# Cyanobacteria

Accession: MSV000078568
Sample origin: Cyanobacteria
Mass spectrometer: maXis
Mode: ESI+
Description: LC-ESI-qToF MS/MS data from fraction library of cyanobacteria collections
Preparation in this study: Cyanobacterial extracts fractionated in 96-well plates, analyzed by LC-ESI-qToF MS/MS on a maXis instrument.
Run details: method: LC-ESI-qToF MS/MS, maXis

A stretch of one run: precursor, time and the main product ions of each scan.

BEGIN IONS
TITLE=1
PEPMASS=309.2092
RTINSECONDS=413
69.059 53
125.052 60
132.984 49
133.105 54
134.976 51
135.048 49
161.100 81
193.192 58
194.128 53
197.943 47
208.052 54
221.154 100
229.129 52
231.064 49
239.144 48
242.108 49
242.923 51
247.167 52
247.192 49
253.040 54
273.260 58
282.095 62
291.264 51
293.247 54
293.295 51
306.171 60
307.124 51
307.267 61
END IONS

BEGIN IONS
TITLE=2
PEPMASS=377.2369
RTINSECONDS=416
121.065 10
135.120 9
145.064 8
147.077 8
149.134 8
163.106 8
165.095 9
165.130 8
167.142 9
185.094 9
185.135 8
223.051 9
226.959 8
248.169 9
273.227 11
301.216 12
302.210 9
309.201 20
310.210 14
311.979 9
312.190 8
319.223 13
341.207 100
342.211 22
375.175 10
375.208 12
375.238 8
375.267 13
END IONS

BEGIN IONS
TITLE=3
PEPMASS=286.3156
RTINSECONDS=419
55.912 19
111.112 20
123.136 21
142.033 22
147.109 23
197.012 18
201.090 24
201.889 20
209.153 23
213.024 20
215.098 19
218.174 23
220.932 43
235.145 25
237.219 19
244.082 19
244.141 24
246.735 29
248.157 22
255.156 19
257.166 27
259.040 21
269.179 21
269.258 25
277.163 20
284.134 20
284.290 30
284.332 100
END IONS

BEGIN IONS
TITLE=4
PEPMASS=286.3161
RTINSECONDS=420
100.938 21
105.964 23
115.060 24
125.094 18
128.117 23
159.027 21
173.969 20
181.054 26
201.162 18
207.097 27
207.128 20
211.155 18
220.934 19
224.996 19
227.043 21
228.136 20
230.021 19
243.130 22
251.106 28
254.988 19
257.156 24
257.859 23
264.168 22
266.271 24
269.846 21
284.154 35
284.293 19
284.332 100
END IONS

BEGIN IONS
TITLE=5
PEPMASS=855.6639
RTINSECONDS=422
439.317 100
440.319 33
441.321 8
END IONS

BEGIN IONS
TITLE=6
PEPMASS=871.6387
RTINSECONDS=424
151.070 4
191.104 6
192.231 4
205.125 5
313.073 4
430.220 5
439.314 19
440.317 5
441.333 4
452.322 6
455.291 100
456.297 23
457.291 10
458.282 5
460.327 4
468.873 4
509.301 4
552.986 5
587.293 4
663.396 4
816.017 4
816.761 4
END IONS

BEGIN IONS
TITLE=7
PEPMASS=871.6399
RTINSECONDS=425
107.086 5
179.166 5
190.087 5
199.116 5
217.122 6
227.112 6
235.090 6
279.873 4
339.198 4
355.282 5
408.756 4
439.320 14
441.338 10
451.738 4
453.344 6
454.344 5
455.146 5
455.292 100
456.298 38
457.295 15
458.287 7
461.236 6
491.277 5
617.543 5
749.775 5
799.506 4
825.248 5
868.498 5
END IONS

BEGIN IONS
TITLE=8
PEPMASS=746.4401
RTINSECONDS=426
177.115 8
196.058 9
200.948 9
235.292 12
246.039 26
290.031 19
303.312 10
327.149 11
327.200 10
328.197 8
329.208 14
331.224 13
346.095 100
347.093 31
355.237 8
377.257 9
439.316 43
440.318 16
455.290 8
471.290 8
504.592 9
514.222 12
540.131 8
614.826 12
632.911 9
697.125 8
744.490 10
746.431 17
END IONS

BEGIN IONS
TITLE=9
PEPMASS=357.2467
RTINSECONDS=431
91.061 28
147.038 42
157.100 32
158.858 37
195.045 28
199.113 39
202.016 33
206.150 33
208.040 30
212.041 35
220.934 30
242.189 34
261.045 36
277.093 32
279.054 31
279.264 40
288.919 82
291.087 30
296.892 33
299.211 34
309.908 34
315.154 30
331.135 29
331.406 32
339.257 30
355.176 58
355.240 52
355.283 100
END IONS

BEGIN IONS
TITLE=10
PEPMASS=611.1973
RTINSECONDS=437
133.108 9
135.053 10
150.967 8
154.061 15
176.076 8
229.057 8
232.038 35
253.978 9
263.092 9
265.156 9
276.032 36
279.121 9
281.063 9
293.139 8
296.107 10
302.089 8
304.224 8
315.074 10
332.093 100
333.095 22
393.281 8
401.199 9
463.129 10
496.217 9
499.345 8
535.303 9
575.341 8
608.361 10
END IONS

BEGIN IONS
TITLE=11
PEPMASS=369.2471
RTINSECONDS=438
93.074 59
137.140 83
139.040 63
139.121 64
140.116 80
149.136 100
154.056 60
163.116 54
183.991 71
185.080 63
187.032 57
191.104 57
193.110 64
201.036 54
201.126 66
202.163 66
239.166 54
240.964 63
267.185 66
291.142 83
292.114 61
307.241 60
314.085 69
321.272 56
327.160 80
337.204 67
341.681 70
367.289 66
END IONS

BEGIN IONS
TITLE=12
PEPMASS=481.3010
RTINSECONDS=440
109.103 38
231.094 40
253.116 34
257.151 52
283.170 52
285.149 54
303.153 46
339.196 48
355.184 100
373.188 89
382.040 35
385.817 34
394.239 63
399.132 40
400.933 40
402.016 40
411.249 75
423.251 49
435.249 49
436.254 43
439.317 82
440.328 98
441.206 37
441.860 37
447.248 35
459.333 36
463.284 54
479.263 42
END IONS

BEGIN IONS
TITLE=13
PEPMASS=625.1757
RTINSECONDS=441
123.019 8
153.092 7
165.962 8
169.103 7
181.067 7
183.114 8
199.132 7
203.115 9
211.152 8
221.076 7
226.956 9
248.037 9
265.175 10
269.225 9
276.249 7
277.023 7
288.935 9
289.185 8
313.133 7
351.081 7
357.249 9
406.935 7
425.060 100
426.060 29
427.061 15
443.204 7
525.112 16
623.369 16
END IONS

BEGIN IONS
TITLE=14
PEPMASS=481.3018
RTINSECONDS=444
109.099 29
199.076 21
203.101 21
227.145 21
257.147 23
258.159 51
259.133 23
259.161 26
269.147 26
286.156 40
303.154 32
327.151 23
339.187 37
340.190 25
354.212 28
355.191 61
373.198 86
375.206 35
393.242 29
394.247 66
395.250 27
411.252 31
435.254 71
436.250 32
441.335 100
442.339 23
463.279 35
479.286 35
END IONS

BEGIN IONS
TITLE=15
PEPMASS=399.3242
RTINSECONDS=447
137.126 35
145.112 32
155.068 31
157.097 36
158.964 32
181.118 32
191.120 31
194.203 39
199.110 32
199.166 37
205.168 31
212.152 55
226.207 34
230.085 34
231.076 41
237.178 31
243.119 41
245.156 32
257.156 36
321.208 32
357.146 32
365.319 44
369.194 33
379.227 32
381.308 35
383.320 77
397.257 39
397.308 100
END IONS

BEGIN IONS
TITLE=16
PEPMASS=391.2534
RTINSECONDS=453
114.014 63
135.055 61
144.047 74
147.111 58
149.102 60
165.051 54
170.922 52
197.082 54
209.063 64
210.014 54
219.068 55
233.038 62
233.105 61
234.090 54
234.904 51
268.012 55
293.162 54
308.156 60
345.677 68
349.130 58
352.186 55
359.277 52
363.169 60
376.253 67
377.257 57
382.786 66
389.233 57
389.319 100
END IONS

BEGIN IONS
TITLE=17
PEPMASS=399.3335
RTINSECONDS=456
111.115 17
131.086 16
135.118 16
141.095 15
147.119 38
154.811 16
157.098 45
171.114 15
175.145 16
191.182 21
199.149 23
201.162 58
212.189 17
215.179 24
223.158 25
227.182 21
261.186 18
273.180 42
327.253 17
345.173 18
353.319 100
354.319 42
357.150 20
365.320 19
381.319 31
382.316 49
383.330 46
384.327 43
END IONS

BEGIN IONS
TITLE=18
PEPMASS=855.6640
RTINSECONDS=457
113.060 7
196.063 8
235.130 7
241.152 9
306.160 9
337.053 7
343.220 9
351.107 9
403.134 7
407.108 7
415.126 9
437.312 8
438.332 7
439.316 100
440.320 34
441.302 12
443.825 7
444.271 8
458.340 8
466.222 8
466.841 7
481.349 7
482.336 7
544.310 7
666.187 7
670.154 7
738.752 8
853.528 7
END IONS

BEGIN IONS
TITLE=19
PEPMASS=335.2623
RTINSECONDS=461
107.045 9
107.973 8
109.104 9
135.004 7
155.106 8
172.095 8
199.158 8
201.165 7
208.000 10
209.153 8
214.918 13
223.090 8
235.041 8
242.152 7
250.983 10
255.172 8
256.260 8
258.273 9
274.340 12
276.159 8
281.049 8
292.930 7
299.197 7
333.117 8
333.146 22
333.204 11
333.311 7
335.258 100
END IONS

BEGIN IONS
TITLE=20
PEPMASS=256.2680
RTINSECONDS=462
101.104 55
102.092 100
117.067 77
130.894 56
140.918 82
149.135 61
155.001 62
171.114 63
172.162 52
173.133 58
183.100 79
186.994 56
187.991 63
196.032 55
209.023 83
210.057 58
212.946 59
214.167 52
214.917 58
214.998 52
215.071 62
217.014 56
217.116 55
232.024 56
239.144 75
240.266 52
242.003 94
254.162 56
END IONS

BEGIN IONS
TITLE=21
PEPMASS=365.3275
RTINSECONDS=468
99.026 32
109.103 27
142.081 28
158.967 44
175.153 58
198.145 32
199.148 28
201.162 50
209.124 30
213.162 100
215.178 29
226.947 37
227.139 27
227.180 44
233.191 57
241.193 48
253.195 50
255.216 36
257.232 28
269.226 32
270.245 32
271.237 28
281.234 28
295.237 54
347.184 28
347.262 40
357.236 28
363.243 78
END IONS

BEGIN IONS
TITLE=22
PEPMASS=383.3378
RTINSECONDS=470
135.116 33
145.101 19
147.115 16
149.130 15
151.110 30
157.104 23
159.119 16
160.119 14
185.134 15
187.150 15
189.163 22
211.142 15
231.172 19
233.191 16
239.176 16
247.237 19
253.196 14
283.243 26
285.220 15
309.264 17
323.275 39
324.276 20
325.290 14
365.321 100
371.151 14
381.236 18
381.271 18
381.312 57
END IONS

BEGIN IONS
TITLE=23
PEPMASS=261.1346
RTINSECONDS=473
117.071 24
121.104 28
149.097 22
165.169 24
175.150 31
182.936 25
185.983 29
188.092 24
207.146 23
215.118 24
219.142 35
220.922 28
224.904 30
228.148 31
231.152 28
245.184 26
259.078 25
259.120 23
259.278 100
END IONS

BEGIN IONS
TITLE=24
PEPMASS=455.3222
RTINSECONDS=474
107.088 40
109.104 21
133.025 17
169.105 20
179.131 18
259.171 18
283.203 45
289.094 25
290.164 18
298.138 19
300.208 23
313.209 36
313.697 18
329.209 100
360.168 20
367.296 17
373.297 18
376.284 18
379.353 29
407.281 19
409.340 18
416.384 21
421.321 18
423.280 18
437.305 29
438.303 25
449.043 20
453.298 23
END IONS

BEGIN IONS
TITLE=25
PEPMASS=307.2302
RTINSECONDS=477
94.978 11
95.085 10
109.101 12
120.077 11
136.088 11
137.063 11
149.102 9
169.157 9
173.078 12
194.126 10
205.973 10
207.102 10
216.982 11
223.176 11
230.952 9
237.121 8
250.136 10
255.137 9
257.121 13
266.167 9
268.171 10
273.099 10
277.175 15
282.185 12
284.164 12
289.248 10
291.268 15
305.157 100
END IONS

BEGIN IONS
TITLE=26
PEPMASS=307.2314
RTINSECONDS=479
101.056 16
109.102 17
129.987 18
133.098 14
149.078 21
173.996 13
177.128 13
197.018 14
210.040 20
214.917 14
230.136 15
235.206 14
241.196 18
243.110 18
243.141 18
246.154 21
249.268 13
260.201 20
264.110 18
269.944 14
273.872 19
277.206 18
278.174 15
285.969 14
289.179 13
291.262 27
305.157 100
305.242 14
END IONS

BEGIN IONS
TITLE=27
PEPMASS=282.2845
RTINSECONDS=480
97.100 10
139.149 9
149.131 9
153.132 11
166.101 12
170.155 10
171.109 10
171.206 11
181.191 10
184.020 10
185.132 9
186.108 12
198.182 12
205.193 11
207.166 9
207.220 9
208.888 8
212.205 10
237.139 12
240.263 8
243.163 9
243.231 37
247.242 22
261.139 10
265.159 9
265.253 19
266.262 11
282.281 100
END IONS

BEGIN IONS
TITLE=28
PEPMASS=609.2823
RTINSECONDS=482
107.084 49
158.964 68
193.126 56
239.176 51
265.960 48
277.226 54
283.075 51
390.185 50
391.657 61
396.231 53
435.222 48
473.325 80
473.392 48
477.221 55
485.235 68
490.735 48
494.278 68
518.229 50
522.271 60
531.242 90
549.251 49
550.255 100
551.262 69
559.235 63
594.255 50
602.517 50
607.377 84
607.456 49
END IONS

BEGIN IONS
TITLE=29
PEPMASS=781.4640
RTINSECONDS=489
130.988 32
165.128 27
205.080 26
207.091 27
226.952 28
255.080 28
272.179 28
283.132 27
319.153 26
329.190 26
337.131 28
337.237 33
380.085 26
389.254 27
391.216 26
414.235 28
465.308 28
473.314 28
501.712 28
537.654 26
556.258 26
581.362 36
583.341 26
621.288 26
645.409 33
653.328 40
696.382 28
779.431 100
END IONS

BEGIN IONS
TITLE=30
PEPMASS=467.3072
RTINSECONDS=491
66.033 33
111.119 39
133.105 33
141.938 35
155.029 32
161.124 35
171.126 38
209.035 38
224.024 36
232.133 47
236.129 35
257.125 33
265.963 64
293.142 39
308.935 33
311.041 33
313.172 41
335.853 33
345.680 33
354.675 33
358.203 61
361.234 36
387.242 33
391.038 36
393.853 34
429.230 36
464.314 33
465.294 100
END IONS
